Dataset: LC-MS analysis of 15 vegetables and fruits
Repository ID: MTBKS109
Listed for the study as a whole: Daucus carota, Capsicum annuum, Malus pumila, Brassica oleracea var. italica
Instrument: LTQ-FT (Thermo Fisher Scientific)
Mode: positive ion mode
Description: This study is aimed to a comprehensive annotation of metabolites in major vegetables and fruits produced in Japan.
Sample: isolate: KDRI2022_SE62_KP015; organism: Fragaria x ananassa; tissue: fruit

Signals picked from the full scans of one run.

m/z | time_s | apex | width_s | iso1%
749.425 | 274 | 7.7e2 | 14 | -
839.169 | 283 | 1.1e3 | 16 | -
846.079 | 288 | 1.2e3 | 50 | -
253.086 | 304 | 3.0e4 | 16 | -
846.064 | 308 | 8.8e3 | 31 | -
749.418 | 308 | 5.9e3 | 19 | -
172.169 | 313 | 1.1e4 | 28 | -
271.081 | 313 | 8.4e3 | 67 | -
673.221 | 320 | 2.3e4 | 229 | -
750.203 | 322 | 2.0e4 | 171 | -
843.096 | 322 | 1.6e4 | 75 | -
182.985 | 322 | 8.5e3 | 253 | -
392.287 | 322 | 8.3e3 | 79 | -
747.089 | 325 | 1.7e4 | 86 | -
199.029 | 329 | 1.1e4 | 143 | -
238.071 | 329 | 9.8e3 | 182 | -
289.091 | 329 | 8.0e3 | 155 | -
253.070 | 332 | 6.8e3 | 88 | -
249.206 | 336 | 2.5e4 | 239 | -
967.413 | 336 | 1.1e4 | 59 | -
227.982 | 347 | 2.3e4 | 247 | -
962.246 | 347 | 1.2e4 | 31 | -
325.112 | 351 | 8.1e3 | 250 | -
266.232 | 354 | 8.5e3 | 36 | -
250.209 | 354 | 5.1e3 | 192 | -
1120.612 | 358 | 7.8e3 | 47 | -
562.069 | 358 | 5.6e3 | 39 | -
217.179 | 358 | 3.5e3 | 18 | -
613.691 | 361 | 9.0e3 | 217 | -
749.426 | 361 | 3.8e3 | 36 | -
614.294 | 364 | 1.3e4 | 28 | -
391.283 | 372 | 2.2e4 | 250 | -
252.216 | 387 | 3.5e3 | 36 | -
612.646 | 390 | 1.8e4 | 100 | -
748.643 | 390 | 1.5e4 | 111 | -
846.058 | 390 | 7.1e3 | 38 | -
279.157 | 390 | 4.4e3 | 23 | -
235.059 | 390 | 3.8e3 | 38 | -
154.990 | 392 | 5.2e3 | 85 | -
277.965 | 392 | 4.0e3 | 28 | -
